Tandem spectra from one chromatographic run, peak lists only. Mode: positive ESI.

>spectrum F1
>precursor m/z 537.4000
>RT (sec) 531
          MZ       I(rel)
    537.3942          999
    369.2072           15
    370.2091           15
    535.4005            8
    170.0676            7
    487.9118            7
    115.9628            6
    234.2558            6
    503.4109            6
    378.8616            6
    231.9040            6
    284.0386            6
    535.7535            6
    523.6881            6
    173.0891            5
    297.2434            5
    501.4079            5
    519.7377            5
    283.8105            5
    317.8403            5
    393.1333            5
    517.8881            5
    532.2234            5
    111.1235            5
    169.0465            5
    173.8728            5
    304.1562            5
    278.0363            5
    391.3438            5
    419.7932            5
    455.0851            5
    465.7357            5

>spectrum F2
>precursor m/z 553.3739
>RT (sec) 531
          MZ       I(rel)
    550.6297          999
    551.3640          505
    551.6370          391
    551.4224          376
    551.6001          360
    313.1829          355
    103.0755          283
    499.2977          278
    133.1081          258
    219.1222          252
    237.1280          247
    511.2739          237
    139.1382          232
    239.1797          232
    292.2071          232
    108.0781          227
    285.0054          221
    298.3417          221
    382.2589          221
    127.0275          216
    123.1169          211
    134.0950          201
    253.1807          201
    394.2232          201
    168.0749          196
    510.3653          196
    515.3638          196
    511.3861          190
    112.0022          185
    296.3143          185
    465.2547          185
    538.5257          185
    314.1819          180
    440.8350          180
    551.5049          180
    161.1349          175

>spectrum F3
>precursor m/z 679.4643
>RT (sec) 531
          MZ       I(rel)
    679.4579          999
    624.3878          209
    455.1889          166
    511.2502          166
    456.2067          164
    167.1190          137
    400.1247          135
    632.4897          128
    677.4624          122
    637.5553          117
    551.3367          115
    676.4082          108
    237.2108          101
    166.0811           99
    565.3345           97
    572.0504           97
    572.4885           97
    177.0576           95
    391.2060           95
    255.2147           92
    383.1388           92
    404.7327           92
    606.4060           92
    625.3772           92
    151.1460           90
    439.1986           90
    637.3770           90
    457.1467           88
    607.4074           88
    258.8651           85
    280.0177           85
    465.3707           85
    373.2191           83
    473.3691           83
    495.2516           83
    512.2780           83

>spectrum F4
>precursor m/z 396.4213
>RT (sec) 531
          MZ       I(rel)
    396.4185          999
    340.3573          214
    130.1581          184
    284.3002          172
    246.1866          156
     96.0952          147
    324.2019          133
    309.1785          126
    175.1164          109
    364.1812          107
    161.8557          105
    189.0468          100
    284.2499          100
    107.0823           98
    207.0749           98
    394.3253           98
    241.0455           95
    122.0965           93
    196.1116           93
    240.2706           93
    370.3027           93
    384.3318           93
    190.1595           88
    314.0902           88
    325.2635           86
    354.9427           86
    169.0801           82
    340.1467           82
    152.1436           79
    203.0251           79
    209.1104           79
    394.1284           79
    341.3591           72
    354.2007           70
    216.1450           68
    341.2010           68

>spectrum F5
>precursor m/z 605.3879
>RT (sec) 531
          MZ       I(rel)
    537.3968          999
    538.3895          722
    603.4056          391
    143.0197          326
    603.5463          310
    267.1015          293
    219.0015          261
    563.4716          255
     53.9387          250
    408.3202          250
    197.1163          239
    197.0017          233
    498.2976          233
    420.1602          228
    454.2874          228
    273.1102          223
    299.2645          223
    482.0648          223
    540.3886          223
    510.5721          217
    487.2921          212
    379.1483          206
    408.3765          206
    191.1736          201
    155.0765          195
    164.9928          195
    492.2561          195
    565.4578          195
    489.4032          190
    314.2702          185
    517.3538          185
    544.4027          185
    563.4244          185
    602.5621          185
    207.2009          179
    304.1527          179

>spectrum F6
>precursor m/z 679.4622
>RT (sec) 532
          MZ       I(rel)
    679.4549          999
    677.4550          237
    122.0970          211
    455.1904          206
    511.2523          167
    202.1397          159
    399.1307          146
    202.1235          138
    120.0555          136
    659.4346          136
    169.0983          130
    513.2561          130
    590.4469          128
    123.1191          123
    166.0658          123
    446.1834          120
    457.0574          117
    580.3538          115
    487.7185          112
    107.0473          107
    161.1097          107
    341.0210          107
    433.3040          107
    561.5176          107
    565.3584          107
    676.3640          107
    676.4967          107
    359.0229          104
    496.2605          104
    515.3052          104
    677.9415          102
    262.2255           99
    387.1973           99
    227.1191           97
    421.3198           97
    439.2111           97

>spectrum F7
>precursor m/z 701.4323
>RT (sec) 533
          MZ       I(rel)
    701.4258          999
    646.3604          719
    644.3633          659
    645.3661          610
    664.3309          404
    589.2760          369
    644.3575          364
    590.3239          359
    180.0121          285
    376.2127          280
    228.1491          256
    698.9546          256
    173.1022          251
    413.3062          251
    332.1918          246
    490.4210          236
    639.6578          236
    687.8441          236
    671.4329          231
    369.1738          221
    685.7369          217
    222.1258          212
    383.1319          212
    101.0608          207
    306.2564          207
    337.0229          207
    348.2330          207
    589.3131          207
    698.6052          207
    106.8847          202
    141.0723          202
    601.3120          202
    629.3346          202
    318.1420          197
    559.5056          197
    321.3200          192

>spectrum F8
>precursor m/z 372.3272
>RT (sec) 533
          MZ       I(rel)
    372.3233          999
    357.3139          208
    357.3052          148
    230.1579          133
    258.1835          131
    370.3164          125
    114.9876          121
    356.2991          121
    161.1274          113
    211.1271          113
    358.2971          107
    310.1978          105
    174.1046          103
    190.1266          101
     89.9892           97
    199.1418           93
    245.9057           93
    288.9706           91
    201.9660           83
    340.2496           83
    272.1967           81
    195.1402           79
    342.2975           79
    262.1255           77
    245.1772           75
    357.4182           75
    369.1012           75
    186.0922           73
    188.1067           73
    248.9581           73
    231.1561           71
    297.1509           71
    317.2693           69
    343.2887           69
    122.0987           67
    246.1805           67

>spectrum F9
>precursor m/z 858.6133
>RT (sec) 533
          MZ       I(rel)
    755.5024          999
    756.5012          541
    727.4960          358
    814.5776          352
    537.4042          321
    757.5253          321
    753.4969          273
    388.2750          268
    246.0181          263
    115.0815          258
    178.1292          258
    552.3399          258
    788.5153          258
    311.1099          247
    439.1778          247
    583.4120          247
    156.1391          242
    420.1971          242
    752.4702          242
    123.1125          237
    331.2095          237
    605.5587          231
    752.4047          231
    781.0274          231
    343.1929          226
    581.4955          226
    754.4829          226
    757.4677          226
    787.5822          226
    197.1080          221
    330.2142          221
    365.0744          221
    492.9100          221
    754.5408          221
    759.5381          221
    452.2789          216

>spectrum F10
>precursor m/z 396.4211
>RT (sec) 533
          MZ       I(rel)
    396.4170          999
    130.1603          406
    158.1531          317
    384.3302          317
    284.2903          309
    341.3585          276
    254.1600          231
    337.2528          223
    296.1907          219
    285.3044          215
    212.1171          211
    353.9233          207
    340.3546          199
    170.0934          195
    172.1685          183
    173.1387          183
    259.1325          183
    120.0859          179
    186.1870          179
    224.1413          179
    314.2594          179
    323.2634          179
    241.1319          175
    238.1127          171
    303.2230          171
    146.1763          166
    147.1163          166
    182.8132          166
    102.0917          162
    135.1109          162
    149.1389          162
    339.2166          154
    121.1000          150
    187.1115          150
    296.2250          146
    236.9440          142

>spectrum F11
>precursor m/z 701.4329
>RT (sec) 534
          MZ       I(rel)
    645.3650          999
    644.3561          484
    589.3087          459
    646.3641          343
    701.4250          333
    630.3267          272
    629.3196          232
    590.3074          225
    383.1396          220
    228.1451          214
    439.1957          172
    537.3909          169
    602.3038          156
    589.3790          151
    552.1944          146
    699.4427          146
    384.1394          141
    647.3583          141
    179.2064          136
    187.1006          136
     78.0069          126
    397.3510          126
    223.0669          124
    538.4006          121
    601.3078          121
    301.1817          116
    681.7707          114
    699.3835          114
    409.9181          111
    188.1065          106
    490.4514          106
    637.2986          106
    363.1789          103
    111.1129          101
    185.0806          101
    658.4428          101

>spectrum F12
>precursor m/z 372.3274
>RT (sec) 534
          MZ       I(rel)
    372.3282          999
    356.2875          435
    232.1009          266
    170.1012          257
    294.2450          238
    150.0956          229
    316.1781          225
    325.1591          225
    230.1614          211
    277.2369          211
    343.2847          211
    135.0808          202
    144.0807          202
    356.3387          197
    212.1490          183
    120.0815          179
    250.9654          179
    358.2008          179
    342.2751          174
    231.1589          170
    355.1787          170
    268.1954          165
    314.1606          160
    202.1638          156
    358.3074          156
    168.1986          151
    232.1676          151
    357.3051          151
    137.0239          147
    314.2594          147
    237.1401          142
    259.2012          133
    325.8701          128
    354.2866          128
    227.2659          124
    295.9099          124

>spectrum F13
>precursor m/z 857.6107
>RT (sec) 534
          MZ       I(rel)
    755.4954          999
    756.5047          818
    757.5031          459
    143.0184          439
    701.4661          343
    855.7782          333
    837.2757          318
    759.5103          308
    758.5287          303
    194.1819          293
    144.0258          272
    593.3709          272
    150.1102          227
    174.1878          227
    495.0682          227
    787.4826          227
    855.8349          227
    126.0982          222
    687.3998          222
    711.3885          222
    175.1269          217
    197.1078          217
    200.9037          217
    854.5676          217
    635.4309          212
    760.3462          212
    123.1212          207
    741.4708          207
    760.5109          207
    160.0578          202
    261.1466          202
    537.3843          202
    798.5361          202
    804.1955          202
    853.4843          202
    753.4727          197

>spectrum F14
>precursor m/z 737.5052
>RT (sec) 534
          MZ       I(rel)
    737.5002          999
    735.4887          550
    532.3358          257
    158.9719          243
    177.1183          238
    691.4184          229
    520.3182          220
    414.1965          206
    659.9758          206
    122.1096          202
    226.9599          202
    161.0994          197
    186.1327          197
    253.0697          197
    551.3482          197
    442.2441          192
    178.1104          188
    706.9536          188
    218.1480          179
    283.2607          179
    620.2657          179
    717.1450          179
    733.5124          179
    205.0947          170
    222.1167          170
    227.9535          170
    289.2241          170
    390.1396          170
    516.7424          170
    525.3557          170
    734.5275          170
    734.7550          170
    260.0542          165
    317.2939          165
    624.3718          165
    638.0374          160

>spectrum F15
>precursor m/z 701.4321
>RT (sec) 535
          MZ       I(rel)
    645.3711          999
    646.3669          640
    699.5060          363
    701.4395          351
    287.0114          322
    647.3645          318
    537.3864          285
    644.3552          281
    601.3013          265
    497.2843          249
    400.2512          245
    665.4376          241
    228.1459          236
     54.9506          228
    589.3195          224
    122.0970          220
    289.1429          220
    498.3018          220
    277.1707          208
    215.1249          204
    383.1361          200
    629.3325          200
    692.1252          200
    699.4742          196
    134.0949          179
    664.2932          179
    269.0403          175
    401.1688          175
    517.3263          175
    629.3699          175
    698.7804          175
    158.0873          171
    320.1969          171
    630.3739          171
    254.7538          167
    675.4092          167

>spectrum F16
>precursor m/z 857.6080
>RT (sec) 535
          MZ       I(rel)
    755.4954          999
    756.5004          375
    757.5063          287
    785.5975          210
    585.7791          186
    754.5125          160
    753.4919          153
    626.9357          148
    854.5956          145
    758.5012          140
    800.9648          137
    784.5662          135
    123.0859          132
    231.1014          127
    813.5621          127
    727.0125          124
    804.1900          124
    197.1972          116
    244.1329          116
    685.4288          116
    707.5889          116
    833.2034          116
    216.1391          114
    339.2881          114
    538.4100          114
    701.4469          114
    108.0814          111
    365.1273          111
    718.4516          111
    853.5761          111
    144.0187          109
    446.2671          109
    536.3292          106
    691.3661          106
    756.8381          106
    162.1242          104

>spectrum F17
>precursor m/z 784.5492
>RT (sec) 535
          MZ       I(rel)
    122.0969          999
    495.2541          154
    506.0936          121
    351.2252          113
    538.4053          113
    274.1142          111
    496.3400          111
    663.4496          111
    283.2608          102
    500.7661          102
    155.0045           98
    179.0013           98
     53.9153           96
    123.1017           96
    150.1005           92
    225.2422           90
    324.0082           90
    137.1054           88
    431.2678           88
    535.2236           88
    728.9134           88
    582.6042           86
    743.5100           86
    775.3027           86
    305.1878           84
    781.6443           84
    782.4068           82
    782.7018           82
    572.2548           80
    731.4733           80
    132.9817           78
    211.1443           76
     74.9437           74
    440.2082           74
    445.3720           74
    537.3068           74

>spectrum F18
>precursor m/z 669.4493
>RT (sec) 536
          MZ       I(rel)
    537.3923          999
    283.2568          539
    631.4700          500
    311.2981          348
    150.1005          338
    100.8847          274
    647.7416          269
    563.3863          264
    151.0408          250
    227.2089          245
    667.8066          245
    284.2595          230
    219.1663          225
    325.2849          225
    328.1484          225
    236.0534          220
    666.7732          220
    231.2104          215
    372.3274          215
    667.4139          215
    523.7971          206
    497.2855          201
    122.0920          196
    443.3331          196
    636.4047          196
    281.0443          191
    496.5440          191
    667.0148          186
    273.2120          181
    649.5613          181
    538.3911          176
    449.2784          171
    494.4485          171
    583.4596          171
    225.1918          166
    610.2887          166

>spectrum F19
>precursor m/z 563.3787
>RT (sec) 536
          MZ       I(rel)
    563.3722          999
    561.4100          378
    282.2783          263
    310.3038          205
    561.3708          192
    518.3323          183
    521.4000          173
    300.3123          157
    226.9514          154
    561.8480          154
    260.1124          150
    500.4951          150
    273.2157          144
    464.3883          138
    131.0746          135
    166.9210          135
    311.3171          131
    178.1266          128
    200.1289          128
    522.4412          128
    205.1093          125
    529.4933          125
    251.1361          122
    282.3474          122
    371.2227          122
    441.9894          122
    547.3931          122
    560.8341          122
    523.4061          118
    228.9947          115
    309.3187          115
    479.1767          115
    560.4978          115
    561.0132          112
    369.0019          109
    381.3530          109

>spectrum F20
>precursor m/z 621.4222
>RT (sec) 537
          MZ       I(rel)
    242.9568          999
    240.9595          798
    577.3322          490
    621.4172          483
    579.3320          395
    409.1493          354
    411.1475          291
    580.3323          231
    168.9432          200
    222.9487          166
    578.3366          165
    410.1462          164
    241.9605          147
    412.1447          143
    619.3973          126
    186.9482          120
    398.1666          119
    537.4030          112
    208.9638          104
    577.4326          102
    244.9541           99
    510.2667           87
    124.9300           84
    511.2693           83
    501.4127           78
    581.3385           78
    483.3638           74
    212.9094           73
    223.0761           71
    399.1647           71
    185.1188           70
    309.2662           70
    347.1532           70
    548.9775           70
    619.4453           70
    124.0950           69

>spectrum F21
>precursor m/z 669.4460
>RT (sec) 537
          MZ       I(rel)
    669.4376          999
    537.3963          807
    667.1214          438
    667.7675          418
    624.9297          290
    384.3906          285
    136.1146          280
    136.9938          271
    667.0001          271
    214.1338          266
    311.3015          251
    666.2087          251
    283.2544          246
    666.7691          246
    553.4680          226
    666.4502          221
    446.3433          217
    509.2916          217
    644.7218          217
    667.4480          217
    633.9276          207
    184.8887          202
    385.8083          202
    264.8717          197
    424.2131          197
    563.3727          197
    667.3908          197
    533.4667          192
    214.2532          187
    538.3737          187
    565.3254          187
    469.4371          182
    442.2112          177
    545.4717          177
    390.3014          172
    538.4134          172

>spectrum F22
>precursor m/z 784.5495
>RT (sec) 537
          MZ       I(rel)
    122.0956          999
    781.5005          265
    133.9890          255
    106.0701          241
    116.9702          220
    663.4499          220
    537.4069          206
    780.5383          182
    453.7829          178
    748.6482          178
    750.4954          178
    106.0345          175
    388.0320          168
    563.2122          168
    670.4330          168
    283.1506          164
    107.0679          161
    219.1725          161
    226.9572          161
    496.3406          161
    762.5056          161
    286.7622          154
    115.0815          150
    265.9580          150
    123.0991          147
    429.2733          147
    608.3966          147
    664.4838          143
    751.0080          143
    129.9877          140
    211.1445          140
    664.4291          140
    696.4262          140
    782.4634          140
    108.0794          136
    443.3252          136

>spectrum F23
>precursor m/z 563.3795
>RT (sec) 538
          MZ       I(rel)
    563.3746          999
    282.2816          287
    561.3992          237
    525.3979          234
    310.3102          220
    376.2941          182
    267.1376          179
    182.8351          161
     93.0605          158
    561.5039          152
    405.3379          149
    516.8610          149
    561.2822          138
    226.9514          135
    373.3694          135
    160.0153          132
    324.2703          132
    194.1684          129
    251.1330          129
    541.4029          129
    237.1742          126
    393.2166          126
    522.3688          123
    510.4647          120
    523.3945          120
    560.3761          120
    561.8621          120
    167.0343          117
    187.0764          117
    265.1732          117
    275.2262          117
    150.8698          114
    191.1435          114
    431.7108          114
    523.2833          114
    266.9392          111

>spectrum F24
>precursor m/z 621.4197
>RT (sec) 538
          MZ       I(rel)
    621.4183          999
    240.9595          839
    579.3270          500
    242.9559          464
    409.1496          317
    578.3342          281
    619.3975          250
    222.9479          218
    411.1460          197
    170.9348          187
    241.9617          164
    619.4068          155
    619.4269          155
    510.2739          143
    168.9417          139
    243.9593          134
    577.3292          130
    153.9979          128
    259.1696          124
    410.1493          122
    182.0957          115
    227.1942          113
    216.9272          111
    286.9444          109
    619.5151          105
    155.9403          103
    368.2263          103
    188.9464          101
    398.1568           99
    133.9361           97
    122.0934           94
    172.9374           94
    507.3332           94
    140.0554           92
    443.2415           92
    579.4413           92

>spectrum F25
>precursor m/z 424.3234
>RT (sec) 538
          MZ       I(rel)
    424.3228          999
    232.1741          355
    300.7782          212
    367.2586          209
    370.3030          209
    148.0910          205
    260.1542          198
    368.2552          194
    309.1998          187
    332.2102          187
    173.1233          176
    240.1382          176
    120.0774          172
    366.2887          172
    161.1048          168
    209.1164          165
    250.1531          165
    147.1141          157
    325.1490          157
    190.1569          154
    312.1945          154
    378.2037          154
    407.3507          154
    186.0081          150
    212.0943          146
    421.2874          146
    177.1557          143
    189.1346          143
    391.1906          143
    422.3524          143
    205.1436          139
    295.1235          139
    370.2111          139
    202.1698          135
    254.1414          135
    292.2040          135

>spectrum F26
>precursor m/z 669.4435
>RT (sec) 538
          MZ       I(rel)
    438.2901          999
    474.3263          822
    629.4708          746
    265.9581          696
    667.1135          683
    282.1636          645
    649.4457          645
    667.7760          645
    243.1236          632
    347.1718          620
    184.9835          607
    215.1282          607
    553.3371          595
    255.1418          582
    666.4578          582
    243.1485          569
    658.5614          569
    385.3513          556
    312.2943          544
    467.3611          544
    604.2961          544
    343.2152          531
    667.4322          531
    107.9326          518
    452.2581          518
    490.4169          518
    626.7672          518
    170.9539          506
    666.7639          506
    666.6560          493
    480.6505          481
    665.9214          481
    283.2478          468
    505.2977          468
    420.2300          455
    524.4267          455

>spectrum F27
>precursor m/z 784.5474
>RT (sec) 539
          MZ       I(rel)
    122.0976          999
    607.3981          318
    123.0927          307
    663.4539          263
    123.1104          251
    781.4841          243
    537.3885          231
    781.5382          227
    226.9504          219
    265.9581          215
    393.3034          211
    636.3755          211
    156.0920          207
    620.4106          207
    107.0733          199
    619.8901          195
    124.1105          187
    552.3497          187
    316.1255          179
    782.4470          179
    782.1447          175
     79.8726          171
    149.0419          171
    233.1577          171
    492.2036          171
    651.4557          171
    551.3367          167
    664.4636          167
    396.6933          163
    715.5429          163
    717.4501          163
    783.0261          163
    133.0462          159
    318.0926          159
    389.1778          159
    359.2079          155

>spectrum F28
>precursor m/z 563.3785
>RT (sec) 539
          MZ       I(rel)
    563.3793          999
    226.9483          396
    561.3901          376
    523.3938          230
    561.4843          215
    403.7807          212
    447.4205          164
    313.3538          161
    174.1356          158
    521.3790          144
    159.9700          141
    436.4337          141
    403.2290          138
    442.7598          135
    282.2806          132
    449.2368          126
    495.4056          126
    498.2714          126
    395.2636          123
    283.2981          121
    310.3312          121
    319.7880          121
    488.1057          121
    498.7336          121
    299.1856          118
    494.4005          118
    560.3841          118
    135.0047          115
    233.1516          115
    506.2869          115
    539.4042          115
    533.2647          112
    134.0928          109
    561.8575          109
    236.2189          106
    281.2416          106

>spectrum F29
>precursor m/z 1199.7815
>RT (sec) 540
          MZ       I(rel)
   1199.7679          999
    219.1708          201
    537.3962          195
    538.3928          140
    160.8270          103
   1197.7562          100
    471.2502           86
    583.2346           86
    789.4717           86
    987.7600           81
    205.1179           78
    220.1819           76
    428.1741           76
    242.9282           75
    359.0118           75
     84.0435           71
    645.3438           71
    642.3793           70
    526.0460           68
    744.8467           66
    688.4032           65
    882.0961           65
    308.7135           63
    504.8817           63
    651.8520           60
    732.7831           60
    919.5712           60
    199.0970           58
    354.0737           58
    732.4383           58
    922.5864           58
    923.5901           58
    487.9254           57
    686.4140           57
    900.4858           55
    539.3885           53

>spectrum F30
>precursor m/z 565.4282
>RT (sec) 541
          MZ       I(rel)
    563.3717          999
    226.9514          895
    158.9641          534
    283.2879          372
    525.4058          366
    230.0741          343
    122.1010          314
    210.0989          314
    378.9276          296
    523.4651          290
    397.2562          285
    397.3236          285
    562.3893          279
     66.9048          273
    463.0638          261
    177.1571          256
    217.1147          256
    357.3128          256
    524.4537          256
    217.1969          232
    327.3452          232
    444.3440          232
    563.2734          232
    123.0970          226
    149.1342          226
    180.1831          226
    311.3098          226
    376.2707          226
    433.2710          226
    468.3941          226
    264.9559          221
    282.2740          221
    438.3107          221
    519.2751          221
    522.4001          221
    506.2776          215

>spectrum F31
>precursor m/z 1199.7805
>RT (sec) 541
          MZ       I(rel)
   1199.7667          999
    537.3945          179
   1197.7515          160
    219.1766          125
    538.3953           97
    259.1626           87
    261.1855           70
    920.6041           68
    447.9046           63
    313.9705           61
   1184.3060           60
    421.2545           59
    220.1695           57
    281.0813           53
   1122.7910           52
    731.3965           49
    786.3239           49
    860.0449           49
    502.7996           48
    639.4012           48
    581.2076           47
    687.5154           47
   1066.5664           47
    356.0687           46
    376.8462           46
    676.3660           46
    393.1375           45
    824.0205           45
    987.2654           45
    432.9230           44
    619.2755           44
    733.4209           44
    899.5062           44
    921.5406           44
    676.4655           43
    844.4908           43

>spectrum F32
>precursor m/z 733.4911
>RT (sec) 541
          MZ       I(rel)
    733.4902          999
    189.0880          645
    497.2754          563
    235.0914          482
    674.4730          453
    561.3085          441
    730.5518          383
    279.0825          378
    281.1847          349
    506.2873          343
    191.1406          331
    160.0152          314
    731.1619          302
    234.0884          296
    673.4482          296
    730.1236          296
    457.2873          290
    562.3501          290
    114.9790          285
    212.1289          285
    258.1548          285
    618.3942          273
    715.7927          273
    269.1352          267
    324.9048          267
    620.3109          267
    251.0899          261
    629.4205          261
    659.3376          261
    673.4882          256
    704.4852          256
    399.3217          250
    249.1058          244
    471.3234          244
    663.4209          244
    226.9317          238

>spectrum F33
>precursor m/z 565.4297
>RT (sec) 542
          MZ       I(rel)
    563.3696          999
    565.4277          719
    563.4967          221
    210.0930          183
    258.1611          183
    448.3004          183
    311.3041          173
    482.3008          166
    158.9717          159
    207.2038          159
    522.3878          159
    269.2559          152
    122.0927          149
    157.1030          149
    525.4042          149
    548.4177          149
    173.0760          145
    302.2397          145
    527.4295          145
    517.3356          142
    527.3472          138
    162.0280          135
    173.1310          135
    252.9622          135
    534.3310          135
    497.2719          131
    561.4750          131
    108.0814          128
    307.2149          128
    521.3633          128
    129.9876          124
    175.0216          124
    254.8524          124
    524.3890          124
    527.2330          124
    308.1819          121

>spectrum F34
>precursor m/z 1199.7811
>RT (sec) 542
          MZ       I(rel)
   1199.7725          999
    219.1768          192
   1197.7518          163
    921.5829          109
    261.1854           96
    276.9522           93
    537.3995           91
    281.0511           90
   1196.7103           90
    265.9481           86
    844.5640           86
    922.5734           83
    226.9611           81
    452.0376           78
    370.2299           76
    531.1888           75
    227.9596           73
    123.0462           72
    418.1718           70
    184.8832           68
    415.1736           68
    546.7690           68
    661.8695           67
    785.2936           67
    294.9455           65
    358.1258           65
    498.8842           65
   1194.9595           65
    685.4301           63
    411.1120           62
    699.8282           62
    583.8879           60
    676.3616           60
   1081.9937           60
    216.1802           59
    512.1609           57

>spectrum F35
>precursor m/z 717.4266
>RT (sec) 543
          MZ       I(rel)
    497.2777          999
    498.2789          243
    193.1598          127
    441.2047          113
    499.2776          101
    233.1848           98
    151.1133           84
    152.1164           84
    226.9551           79
    713.5684           79
    427.1694           76
    256.1408           75
    264.1433           75
    482.1566           75
    489.3900           75
    655.4387           75
    279.1511           73
    328.9928           73
    122.1031           72
    405.2053           72
    431.7807           72
    628.3621           72
    185.0212           69
    199.1417           69
    245.1136           69
    509.5159           69
    521.3361           69
    715.5262           69
    136.0867           67
    227.9566           67
    270.0010           67
    374.7818           67
    650.3939           67
    287.2712           66
    368.3405           66
    397.3076           66

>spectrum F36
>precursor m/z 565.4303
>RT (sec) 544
          MZ       I(rel)
    563.3715          999
    565.4319          534
    226.9493          421
    158.9648          357
    523.4080          171
    175.1439          157
    490.3305          154
    562.8384          154
    453.3670          151
    137.1287          145
    525.4012          145
    519.8145          142
    399.3014          139
    467.3991          136
    562.4690          136
    336.7304          134
    215.1395          131
    307.1298          128
    369.6746          128
    495.2498          128
    527.4612          128
    172.0458          125
    539.3756          125
    549.4012          125
    524.3895          122
    272.1833          119
    434.2612          119
    347.2232          116
    426.3880          116
    184.8939          113
    338.2404          113
    543.4230          113
    522.4315          110
    524.4350          110
    458.7862          107
    497.3382          105

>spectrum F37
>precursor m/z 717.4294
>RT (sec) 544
          MZ       I(rel)
    497.2791          999
    498.2794          244
    441.2140          225
    499.2789          204
    717.4244          189
    151.1126          146
    175.9522          100
    158.9669           71
    191.0799           71
    255.1605           70
    312.8744           70
    133.0965           66
    185.1051           66
    193.1516           66
    577.6619           65
    260.7962           63
    345.2013           63
    175.1400           61
    219.2046           61
    244.2044           61
    483.2145           61
    549.2100           61
    715.8293           61
    329.2453           60
    347.2789           60
    181.1192           59
    330.8797           59
    497.5305           59
    676.4803           59
    136.0889           58
    226.9453           58
    498.3427           58
    314.1712           56
    645.5147           56
    308.0979           55
    646.3544           55

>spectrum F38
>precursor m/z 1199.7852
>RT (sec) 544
          MZ       I(rel)
   1199.7694          999
   1197.7596          241
    553.3848          150
    537.4360          111
    537.3999          104
    226.9450          102
    158.9619           97
    259.1852           97
    685.4384           96
    923.6190           94
    129.9898           92
   1032.8036           87
    219.1738           85
   1022.6841           84
    482.8427           82
   1197.8480           82
    446.8181           77
    690.8639           77
    763.1692           73
    260.1698           72
    675.3637           72
    145.0979           70
    843.5417           70
    899.6063           70
    921.5831           70
    379.8887           67
    485.8168           67
   1196.7235           67
    265.9538           65
    560.3763           65
    621.8381           63
    977.6263           63
   1197.9121           63
    447.8999           61
    898.4848           61
    262.1769           60

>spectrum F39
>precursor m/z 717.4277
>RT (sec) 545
          MZ       I(rel)
    497.2774          999
    498.2872          241
    441.2124          150
    228.1508          120
    499.2738          109
    455.2127           76
    714.4568           72
    717.4307           66
    137.0995           65
    515.7662           62
    715.5992           60
    221.9331           57
    692.8015           57
    435.2244           55
    243.9414           52
    159.7988           51
    505.3198           51
    293.1674           50
    149.1658           48
    215.8789           48
    307.1059           48
    615.3492           48
    714.8984           48
    497.5650           47
    213.8455           46
    235.0517           46
    329.4046           46
    313.1773           45
    538.2997           45
    661.3795           45
    317.2729           44
    442.2207           44
    679.4815           44
    251.0540           43
    151.1070           42
    226.9524           42

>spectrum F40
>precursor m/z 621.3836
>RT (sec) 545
          MZ       I(rel)
    313.1801          999
    554.3898          383
    314.1935          333
    619.3917          320
    263.1944          204
    553.3867          174
    240.9561          159
    398.1532          159
    409.1492          151
    324.2092          141
    108.0815          139
    215.1777          136
    619.4255          136
    105.0367          131
    315.1742          126
    355.0929          126
    242.9545          124
    420.2665          124
    145.9648          121
    226.9512          121
    619.5430          121
    215.1193          116
    524.3444          116
     45.9919          111
    199.9937          111
    283.2410          111
    302.9254          111
    437.1697          111
    168.9430          108
    222.7908          108
    147.0078          106
    449.3842          106
    562.8673          106
    222.9512          103
    306.7617          103
    573.5941          103

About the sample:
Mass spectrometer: maXis
Preparation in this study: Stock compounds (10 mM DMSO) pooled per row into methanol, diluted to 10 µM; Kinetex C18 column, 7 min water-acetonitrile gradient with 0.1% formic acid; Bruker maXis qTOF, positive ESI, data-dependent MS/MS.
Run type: standard
Dose: 10 µM
Extract: methanol
Project: NIH Pharmacologically Active Library
Accession: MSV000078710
